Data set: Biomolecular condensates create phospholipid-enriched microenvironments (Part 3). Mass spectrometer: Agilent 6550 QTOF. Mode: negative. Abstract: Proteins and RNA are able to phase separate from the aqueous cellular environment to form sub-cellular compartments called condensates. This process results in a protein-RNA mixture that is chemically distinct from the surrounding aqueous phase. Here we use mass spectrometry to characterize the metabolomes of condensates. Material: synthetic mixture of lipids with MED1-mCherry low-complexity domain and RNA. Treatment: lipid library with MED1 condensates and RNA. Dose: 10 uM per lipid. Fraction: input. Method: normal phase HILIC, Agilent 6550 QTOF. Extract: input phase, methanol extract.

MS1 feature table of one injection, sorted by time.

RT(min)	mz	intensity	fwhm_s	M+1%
9.65	156.003	1.7e4	11	-
9.67	277.181	3.1e4	15	-
9.67	241.109	3.0e4	39	-
9.67	170.083	2.7e4	12	-
9.67	344.039	2.4e4	12	-
9.67	293.891	2.3e4	9	-
9.67	284.268	2.3e4	15	-
9.67	161.021	2.3e4	15	-
9.67	294.091	2.1e4	8	-
9.67	341.004	1.9e4	10	-
9.67	132.031	1.7e4	8	-
9.67	118.993	1.6e4	10	-
9.69	252.015	3.3e4	14	-
9.69	251.129	2.5e4	18	-
9.69	333.037	2.5e4	8	-
9.69	316.042	2.0e4	8	-
9.69	288.951	1.7e4	7	-
9.70	256.236	2.2e4	11	-
9.70	171.139	1.9e4	11	-
9.72	185.057	2.3e4	11	-
9.72	94.981	2.2e4	12	-
9.72	157.123	1.9e4	11	-
9.72	220.989	1.7e4	7	-
9.72	170.992	1.7e4	8	-
9.77	144.547	3.7e4	12	-
9.83	350.065	3.9e4	14	-
9.87	634.127	4.4e4	7	-
9.88	635.114	4.4e4	8	-
9.90	390.068	3.8e4	7	-
9.92	74.024	2.1e4	7	-
9.92	361.002	1.5e4	9	-
9.93	358.021	2.6e4	8	-
9.95	157.123	2.3e4	13	-
9.97	288.998	3.0e4	11	-
9.97	174.041	2.8e4	15	-
9.97	465.035	2.4e4	8	-
9.97	207.139	2.4e4	15	-
9.97	234.995	1.4e4	8	-
9.98	98.965	4.5e4	11	-
9.98	447.029	4.1e4	12	-
9.98	186.975	2.9e4	37	-
9.98	251.129	2.5e4	18	-
9.98	154.948	2.4e4	14	-
9.98	241.217	2.1e4	13	-
9.98	171.139	2.0e4	12	-
9.98	199.171	2.0e4	12	-
9.98	303.184	1.8e4	10	-
9.98	141.017	1.7e4	10	-
9.98	407.020	1.7e4	10	-
9.98	253.002	1.7e4	12	-
9.98	168.991	1.6e4	10	-
9.98	342.018	1.4e4	7	-
10.00	327.081	3.6e4	12	-
10.00	269.248	2.6e4	17	-
10.00	293.891	2.3e4	10	-
10.00	288.951	2.2e4	13	-
10.00	61.988	2.1e4	11	-
10.00	190.035	2.0e4	13	-
10.00	379.252	1.8e4	10	-
10.00	387.023	1.8e4	9	-
10.00	384.078	1.8e4	9	-
10.00	132.031	1.7e4	9	-
10.00	157.000	1.6e4	8	-
10.00	143.108	1.5e4	9	-
10.02	252.015	3.2e4	18	-
10.02	365.062	2.5e4	9	-
10.02	347.001	2.2e4	16	-
10.02	94.994	2.1e4	15	-
10.02	404.068	1.9e4	6	-
10.02	127.077	1.7e4	9	-
10.03	277.181	3.1e4	18	-
10.03	170.083	2.8e4	13	-
10.03	131.035	2.7e4	37	-
10.03	94.981	2.3e4	14	-
10.03	294.889	1.9e4	7	-
10.03	156.003	1.9e4	11	-
10.03	274.076	1.6e4	11	-
10.05	373.009	2.6e4	14	-
10.05	433.013	2.2e4	12	-
10.05	161.021	2.0e4	14	-
10.06	284.268	2.2e4	14	-
10.08	169.017	3.7e4	151	-
10.16	418.965	2.8e4	5	-
10.38	117.020	3.7e4	6	-
10.40	333.039	4.5e4	8	-
10.40	307.101	4.1e4	7	-
10.40	145.540	4.0e4	26	-
10.40	392.011	3.8e4	5	-
10.40	241.145	3.7e4	5	-
10.40	261.073	3.6e4	5	-
10.40	262.069	3.5e4	5	-
10.41	1034.990	3.8e4	8	-
10.41	215.068	3.7e4	7	-
10.48	935.185	3.6e4	5	-
10.88	351.050	2.9e4	5	-
11.01	322.877	4.3e4	14	-
11.01	174.953	4.1e4	81	-
11.01	382.843	2.0e4	5	-
11.03	244.954	4.1e4	18	-
11.03	318.885	3.6e4	16	-
11.03	264.907	3.2e4	20	-
11.03	246.950	2.8e4	16	-
11.03	366.883	2.6e4	12	-
11.03	260.914	2.3e4	11	-
11.03	168.974	2.2e4	6	-
11.03	324.873	1.9e4	4	-
11.04	426.850	2.7e4	12	-
11.04	564.794	2.6e4	12	-
11.04	566.790	2.0e4	7	-
11.06	242.904	4.1e4	18	-
11.06	346.877	2.6e4	17	-
11.06	484.821	2.5e4	16	-
11.06	190.966	1.8e4	6	-
11.07	141.067	3.5e4	8	-
11.09	424.854	3.9e4	18	-
11.09	226.944	3.3e4	21	-
11.09	181.940	2.5e4	13	-
11.09	185.057	2.5e4	8	-
11.11	482.826	3.7e4	21	-
11.11	422.858	2.1e4	12	-
11.14	96.976	3.6e4	60	-
11.14	480.829	2.6e4	19	-
11.14	322.931	2.2e4	13	-
11.16	285.914	4.5e4	27	-
11.16	344.882	4.3e4	27	-
11.16	304.921	1.9e4	9	-
11.19	99.009	2.2e4	14	-
11.21	302.925	1.9e4	9	-
11.22	239.129	2.1e4	13	-
11.26	175.073	3.2e4	7	-
11.29	224.948	3.8e4	31	-
11.31	156.997	4.3e4	68	-
11.31	85.008	3.7e4	35	-
11.31	141.017	3.4e4	104	-
11.32	234.158	2.2e4	21	-
11.36	417.064	3.8e4	53	-
11.36	61.988	2.4e4	16	-
11.39	117.019	4.2e4	288	-
11.40	319.114	2.2e4	12	-
11.44	143.978	2.4e4	16	-
11.46	162.984	3.6e4	50	-
11.49	222.952	3.5e4	34	-
11.54	919.228	2.6e4	30	-
11.55	123.043	2.5e4	8	-
11.57	1034.991	2.9e4	66	-
11.64	200.950	3.7e4	75	-
11.64	473.034	2.6e4	12	-
11.74	115.921	4.2e4	131	-
11.74	185.082	2.4e4	14	-
11.77	354.132	3.5e4	7	-
11.77	974.310	2.6e4	5	-
11.82	405.024	2.4e4	13	-
11.93	130.944	2.8e4	34	-
11.93	621.127	2.5e4	13	-
12.27	621.128	2.4e4	7	-
12.31	1034.991	2.6e4	16	-
12.31	919.227	2.5e4	10	-
12.43	289.494	2.6e4	8	-
12.45	392.010	2.9e4	97	-
12.50	405.024	2.6e4	17	-
12.51	289.405	3.4e4	6	-
12.65	185.082	2.5e4	11	-
12.83	207.139	2.5e4	7	-
12.88	185.082	2.5e4	11	-
12.98	352.052	2.9e4	152	-
12.98	370.062	2.6e4	44	-
13.24	261.073	2.9e4	186	-
13.36	392.010	2.5e4	10	-
13.49	333.039	4.0e4	270	-
13.52	340.000	4.0e4	263	-
14.81	840.276	3.7e4	10	-
14.81	242.080	3.3e4	5	-
14.81	273.590	3.0e4	6	-
14.83	548.186	3.0e4	6	-
15.14	185.083	2.6e4	22	-
15.16	138.987	2.7e4	20	-
15.43	138.987	2.8e4	5	-
15.57	491.044	4.3e4	223	-
15.64	316.044	3.7e4	218	-
15.69	487.050	3.1e4	106	-
15.69	289.512	2.8e4	9	-
15.72	607.132	3.2e4	130	-
15.89	185.082	2.6e4	12	-
16.10	288.950	4.1e4	252	-
16.33	379.909	2.4e4	8	-
16.48	484.879	2.7e4	33	-
16.70	272.937	3.0e4	72	-
16.98	261.073	2.9e4	39	-
17.00	123.044	3.0e4	33	-
17.05	215.068	2.1e4	17	-
17.11	172.070	2.2e4	19	-
17.14	405.159	3.2e4	25	-
17.14	340.000	2.8e4	22	-
17.14	364.929	1.0e4	26	-
17.14	737.047	9.4e3	33	-
17.16	419.173	1.2e4	24	-
17.16	174.041	1.0e4	11	-
17.18	283.264	3.1e4	176	-
17.18	170.082	1.8e4	18	-
17.18	226.990	9.8e3	51	-
